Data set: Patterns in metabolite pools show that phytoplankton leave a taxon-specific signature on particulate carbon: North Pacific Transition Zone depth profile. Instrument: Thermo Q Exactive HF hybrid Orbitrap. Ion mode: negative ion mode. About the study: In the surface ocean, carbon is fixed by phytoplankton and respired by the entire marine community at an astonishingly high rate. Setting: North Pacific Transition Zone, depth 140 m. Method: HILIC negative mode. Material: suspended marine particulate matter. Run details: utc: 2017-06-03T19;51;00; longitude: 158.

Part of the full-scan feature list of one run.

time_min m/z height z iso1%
16.73 138.019 1.2e5 - -
16.74 98.973 1.2e5 - -
16.74 137.035 1.0e5 - -
16.76 116.906 1.3e5 - -
16.77 60.975 2.1e5 - -
16.77 171.067 1.8e5 - -
16.77 107.043 1.7e5 - -
16.77 124.051 1.5e5 - -
16.79 61.027 3.1e5 - -
16.79 121.051 1.5e5 - -
16.79 60.973 1.4e5 - -
16.79 193.973 1.2e5 - -
16.79 175.062 1.2e5 - -
16.79 150.067 1.1e5 - -
16.82 60.967 3.8e5 - -
16.83 158.008 1.2e5 - -
16.86 117.928 1.5e5 - -
16.86 81.045 1.2e5 - -
16.86 162.067 8.4e4 - -
16.86 107.933 7.1e4 - -
16.88 134.985 8.2e4 - -
16.89 60.947 2.5e5 - -
16.91 61.009 1.9e5 - -
16.94 171.138 1.5e5 - -
16.94 226.054 9.6e4 - -
16.94 99.969 8.5e4 - -
16.95 114.019 9.7e4 - -
17.00 129.091 1.5e5 - -
17.01 161.979 8.0e4 - -
17.03 61.027 3.0e5 - -
17.03 68.013 2.8e5 - -
17.03 134.035 1.7e5 - -
17.03 65.013 1.5e5 - -
17.03 107.043 9.9e4 - -
17.06 130.040 1.4e5 - -
17.06 121.051 1.1e5 - -
17.07 216.830 1.3e5 - -
17.07 118.903 1.0e5 - -
17.09 61.004 2.0e5 - -
17.10 227.567 2.1e5 - -
17.10 61.010 1.3e5 - -
17.13 136.979 1.4e5 - -
17.13 302.035 8.7e4 - -
17.15 134.864 8.6e4 - -
17.16 60.979 1.6e5 - -
17.16 85.028 1.2e5 - -
17.18 120.954 9.3e4 - -
17.19 61.009 1.9e5 - -
17.21 171.067 1.3e5 - -
17.21 93.960 1.3e5 - -
17.21 97.040 1.2e5 - -
17.21 164.934 1.0e5 - -
17.22 171.138 1.1e5 - -
17.24 223.798 8.9e4 - -
17.25 132.867 1.3e5 - -
17.27 100.039 6.7e4 - -
17.28 61.005 2.2e5 - -
17.28 150.067 1.8e5 - -
17.28 60.974 1.3e5 - -
17.30 61.027 3.2e5 - -
17.33 118.040 2.2e5 - -
17.33 121.051 2.1e5 - -
17.33 110.035 1.2e5 - -
17.34 158.008 1.6e5 - -
17.34 136.979 9.8e4 - -
17.36 348.870 2.7e5 - -
17.37 60.957 4.1e5 - -
17.37 196.928 1.1e5 - -
17.37 172.976 9.8e4 - -
17.39 61.027 3.0e5 - -
17.40 61.036 3.3e5 - -
17.40 120.056 2.5e5 - -
17.40 148.051 2.2e5 - -
17.40 107.024 1.8e5 - -
17.40 86.024 1.8e5 - -
17.40 98.973 1.2e5 - -
17.42 132.867 1.5e5 - -
17.43 88.003 1.5e5 - -
17.43 76.997 9.5e4 - -
17.45 68.013 3.0e5 - -
17.45 60.974 2.2e5 - -
17.45 82.040 1.4e5 - -
17.46 214.833 2.8e5 - -
17.46 175.062 1.2e5 - -
17.48 212.835 2.6e5 - -
17.48 116.906 1.1e5 - -
17.51 184.007 1.3e5 - -
17.51 134.864 9.1e4 - -
17.52 171.138 1.0e5 - -
17.54 61.002 4.3e5 - -
17.54 61.004 2.2e5 - -
17.54 114.019 1.3e5 - -
17.57 145.051 3.3e5 - -
17.57 105.045 2.6e5 - -
17.57 121.051 2.2e5 - -
17.57 134.035 2.0e5 - -
17.57 93.008 1.3e5 - -
17.57 107.024 1.1e5 - -
17.60 118.040 3.2e5 - -
17.60 61.027 3.2e5 - -
17.60 131.035 3.1e5 - -
17.60 130.040 2.2e5 - -
17.61 61.998 1.9e5 - -
17.61 283.265 1.6e5 - -
17.61 187.958 7.6e4 - -
17.63 61.005 1.7e5 - -
17.66 101.035 1.4e5 - -
17.66 138.019 7.2e4 - -
17.67 60.976 1.5e5 - -
17.70 117.928 3.2e5 - -
17.72 134.894 2.1e5 - -
17.72 143.915 2.0e5 - -
17.72 227.567 1.5e5 - -
17.72 120.954 1.2e5 - -
17.73 95.024 2.1e5 - -
17.73 81.045 2.0e5 - -
17.73 134.985 5.5e4 - -
17.75 171.067 1.8e5 - -
17.75 165.019 1.6e5 - -
17.75 134.960 1.1e5 - -
17.76 209.009 4.3e5 - -
17.76 226.054 1.3e5 - -
17.76 118.926 7.9e4 - -
17.78 116.934 4.5e5 - -
17.78 99.925 2.5e5 - -
17.78 61.009 1.7e5 - -
17.81 138.937 3.2e5 - -
17.81 150.067 2.4e5 - -
17.81 97.958 2.1e5 - -
17.81 172.976 1.1e5 - -
17.82 61.003 2.8e5 - -
17.82 163.062 2.7e5 - -
17.82 157.051 2.4e5 - -
17.82 124.051 1.5e5 - -
17.82 196.928 9.3e4 - -
17.84 157.015 2.1e5 - -
17.85 60.979 1.8e5 - -
17.88 133.051 2.3e5 - -
17.90 93.960 1.5e5 - -
17.91 65.013 2.6e5 - -
17.91 97.040 1.6e5 - -
17.91 110.035 1.5e5 - -
17.96 61.036 3.1e5 - -
17.96 85.028 1.1e5 - -
17.97 61.027 3.5e5 - -
17.99 98.973 1.3e5 - -
17.99 310.898 7.7e4 - -
17.99 162.976 7.4e4 - -
18.00 134.984 1.1e5 - -
18.03 121.051 2.5e5 - -
18.03 112.936 1.2e5 - -
18.05 193.973 1.3e5 - -
18.05 129.091 9.8e4 - -
18.08 114.019 8.5e4 - -
18.09 184.007 1.1e5 - -
18.11 171.138 1.0e5 - -
18.12 117.040 2.7e5 - -
18.12 132.867 1.1e5 - -
18.14 61.004 3.2e5 - -
18.14 60.957 2.5e5 - -
18.15 60.957 3.4e5 - -
18.15 95.024 1.6e5 - -
18.18 216.830 1.5e5 - -
18.20 311.898 1.4e5 - -
18.20 116.906 1.1e5 - -
18.21 61.998 2.0e5 - -
18.21 136.979 1.3e5 - -
18.23 172.976 9.0e4 - -
18.24 117.018 1.7e5 - -
18.26 116.934 3.8e5 - -
18.26 61.027 3.3e5 - -
18.26 171.067 1.7e5 - -
18.29 88.003 1.4e5 - -
18.30 97.972 1.5e5 - -
18.30 120.954 1.2e5 - -
18.32 346.872 3.1e5 - -
18.32 129.091 1.2e5 - -
18.33 61.009 2.0e5 - -
18.33 83.993 1.5e5 - -
18.35 163.062 1.9e5 - -
18.35 186.078 1.2e5 - -
18.35 130.983 1.2e5 - -
18.36 136.051 4.1e5 - -
18.36 148.051 3.7e5 - -
18.36 82.029 3.7e5 - -
18.36 81.045 3.0e5 - -
18.36 65.013 3.0e5 - -
18.36 107.024 2.6e5 - -
18.36 122.035 2.3e5 - -
18.36 61.009 2.1e5 - -
18.36 150.067 1.9e5 - -
18.36 108.019 1.5e5 - -
18.36 99.019 1.5e5 - -
18.36 124.051 1.4e5 - -
18.44 172.976 1.4e5 - -
18.45 60.980 2.2e5 - -
18.45 61.010 2.1e5 - -
18.45 171.138 1.5e5 - -
18.47 152.947 1.3e5 - -
18.48 60.978 1.7e5 - -
18.50 193.973 1.1e5 - -
18.53 120.954 1.4e5 - -
18.54 116.906 1.3e5 - -
18.56 129.091 1.6e5 - -
18.56 283.265 1.5e5 - -
18.57 132.867 1.4e5 - -
18.57 72.008 1.0e5 - -
18.59 138.019 8.7e4 - -
18.61 60.974 2.1e5 - -
18.61 93.960 1.4e5 - -
18.61 134.960 7.6e4 - -
18.62 149.962 1.0e5 - -
18.65 97.972 1.3e5 - -
18.67 60.974 2.3e5 - -
18.68 134.986 9.4e4 - -
18.70 124.051 1.6e5 - -
18.70 150.959 8.5e4 - -
18.71 131.035 4.5e5 - -
18.71 122.035 4.2e5 - -
18.71 134.035 3.5e5 - -
18.71 121.051 3.3e5 - -
18.71 147.067 2.5e5 - -
18.71 157.051 2.4e5 - -
18.71 107.024 2.4e5 - -
18.71 133.051 2.3e5 - -
18.71 110.035 2.2e5 - -
18.71 130.040 2.2e5 - -
18.71 149.046 1.6e5 - -
18.71 162.067 1.6e5 - -
18.71 90.009 1.3e5 - -
18.73 137.035 9.3e4 - -
18.74 134.960 1.2e5 - -
18.74 213.074 9.3e4 - -
18.76 60.979 2.0e5 - -
18.76 130.983 9.2e4 - -
18.77 82.040 2.2e5 - -
18.77 111.055 1.6e5 - -
18.77 99.019 1.5e5 - -
18.77 111.019 1.1e5 - -
18.79 112.998 9.9e4 - -
18.80 134.864 7.4e4 - -
18.82 162.976 1.2e5 - -
18.85 61.027 3.8e5 - -
18.85 127.896 2.2e5 - -
18.86 61.009 2.7e5 - -
18.86 193.973 1.4e5 - -
18.86 107.933 1.2e5 - -
18.86 302.035 9.8e4 - -
18.88 97.040 1.7e5 - -
18.88 138.937 1.3e5 - -
18.88 310.898 1.3e5 - -
18.88 146.072 1.1e5 - -
18.89 92.024 3.8e5 - -
18.89 60.957 3.3e5 - -
18.89 171.067 2.3e5 - -
18.89 108.019 2.2e5 - -
18.89 93.008 1.7e5 - -
18.89 158.008 1.4e5 - -
18.89 134.985 1.2e5 - -
18.89 144.056 7.5e4 - -
18.91 61.010 2.1e5 - -
18.92 171.139 1.2e5 - -
18.94 74.024 9.4e4 - -
18.95 117.018 1.3e5 - -
18.95 149.962 1.2e5 - -
18.97 118.903 1.0e5 - -
18.98 61.036 3.1e5 - -
19.00 60.980 1.9e5 - -
19.00 161.979 1.1e5 - -
19.01 121.040 1.1e5 - -
19.03 65.013 1.8e5 - -
19.06 61.027 3.6e5 - -
19.06 136.979 1.2e5 - -
19.06 134.984 1.1e5 - -
19.06 132.867 9.5e4 - -
19.07 101.035 1.8e5 - -
19.10 60.978 1.8e5 - -
19.10 107.933 1.1e5 - -
19.12 99.019 8.6e4 - -
19.15 61.004 2.0e5 - -
19.16 61.010 1.9e5 - -
19.16 60.974 1.9e5 - -
19.18 227.565 2.3e5 - -
19.21 226.054 9.0e4 - -
19.22 148.051 3.9e5 - -
19.22 131.035 2.6e5 - -
19.22 171.067 2.4e5 - -
19.22 110.035 2.1e5 - -
19.22 60.974 1.8e5 - -
19.22 138.066 1.8e5 - -
19.22 61.008 1.8e5 - -
19.22 149.046 1.3e5 - -
19.22 72.992 1.2e5 - -
19.22 171.139 1.2e5 - -
19.24 120.056 2.8e5 - -
19.24 130.040 2.2e5 - -
19.24 175.062 2.1e5 - -
19.24 60.979 1.8e5 - -
19.27 123.055 2.0e5 - -
19.27 152.046 1.1e5 - -
19.27 177.078 9.7e4 - -
19.28 60.957 3.4e5 - -
19.28 283.265 1.2e5 - -
19.28 255.924 1.0e5 - -
19.30 61.027 3.5e5 - -
19.31 129.091 1.2e5 - -
19.33 348.870 2.6e5 - -
19.34 311.898 1.5e5 - -
19.34 87.019 1.0e5 - -
19.37 82.029 3.9e5 - -
19.37 159.067 2.0e5 - -
19.37 108.019 1.5e5 - -
19.37 97.040 1.4e5 - -
19.39 136.051 4.4e5 - -
19.39 68.013 4.4e5 - -
19.39 150.067 2.5e5 - -
19.39 193.973 1.4e5 - -
19.40 114.019 1.2e5 - -
19.45 238.892 3.4e5 - -
19.45 163.062 3.2e5 - -
19.45 65.013 2.6e5 - -
19.45 157.051 2.3e5 - -
19.45 107.043 1.9e5 - -
19.45 74.024 1.7e5 - -
19.45 149.046 1.2e5 - -
19.45 134.984 9.2e4 - -
19.46 118.941 1.3e5 - -
19.46 134.985 9.6e4 - -
19.46 132.867 9.5e4 - -
19.48 121.051 2.8e5 - -
19.48 133.051 2.1e5 - -
19.48 226.054 1.1e5 - -
19.49 61.036 3.3e5 - -
19.51 61.005 1.9e5 - -
19.52 171.138 1.0e5 - -
19.55 118.903 1.1e5 - -
19.55 83.993 8.9e4 - -
19.58 136.939 2.5e5 - -
19.60 61.027 3.5e5 - -
19.60 310.898 1.3e5 - -
19.60 137.035 9.7e4 - -
19.61 60.974 1.8e5 - -
19.63 171.067 1.9e5 - -
19.63 159.067 1.5e5 - -
19.63 64.000 1.3e5 - -
19.64 147.067 1.0e5 - -
19.64 112.998 8.6e4 - -
19.66 93.008 2.6e5 - -
19.66 110.035 2.3e5 - -
19.66 82.040 2.2e5 - -
19.66 189.078 2.1e5 - -
19.66 121.040 1.6e5 - -
19.66 74.024 1.3e5 - -
19.66 138.066 1.0e5 - -
19.67 136.979 1.4e5 - -
19.67 116.906 1.1e5 - -
19.67 130.983 9.7e4 - -
19.69 216.830 1.3e5 - -
19.69 152.947 9.7e4 - -
19.69 132.867 8.4e4 - -
19.72 311.898 1.9e5 - -
19.72 156.000 1.8e5 - -
19.73 186.078 1.5e5 - -
19.73 129.055 1.3e5 - -
19.73 117.018 1.1e5 - -
19.75 61.018 4.4e5 - -
19.75 60.981 2.6e5 - -
19.75 161.979 1.2e5 - -
19.79 61.027 3.4e5 - -
19.79 96.008 9.2e4 - -
19.79 118.903 8.5e4 - -
19.84 60.974 1.9e5 - -
19.84 61.004 1.8e5 - -
19.84 134.985 1.2e5 - -
19.87 60.967 3.6e5 - -
19.87 61.009 2.0e5 - -
19.90 138.066 9.2e4 - -
19.91 105.935 3.1e5 - -
19.91 93.008 8.4e4 - -
19.93 147.067 1.1e5 - -
19.93 283.265 9.8e4 - -
19.93 100.039 9.5e4 - -
19.94 158.008 1.3e5 - -
19.94 114.019 9.5e4 - -
19.96 60.975 1.5e5 - -
19.97 310.898 1.3e5 - -
19.97 189.078 9.8e4 - -
19.97 312.398 9.1e4 - -
20.00 227.564 2.1e5 - -
20.00 65.997 1.3e5 - -
20.00 177.078 1.1e5 - -
20.02 60.978 2.0e5 - -
20.02 129.091 1.5e5 - -
20.03 88.003 9.4e4 - -
20.06 226.054 1.0e5 - -
20.09 60.957 3.5e5 - -
20.09 60.979 2.4e5 - -
20.09 157.051 2.2e5 - -
20.09 133.051 1.8e5 - -
20.09 61.009 1.7e5 - -
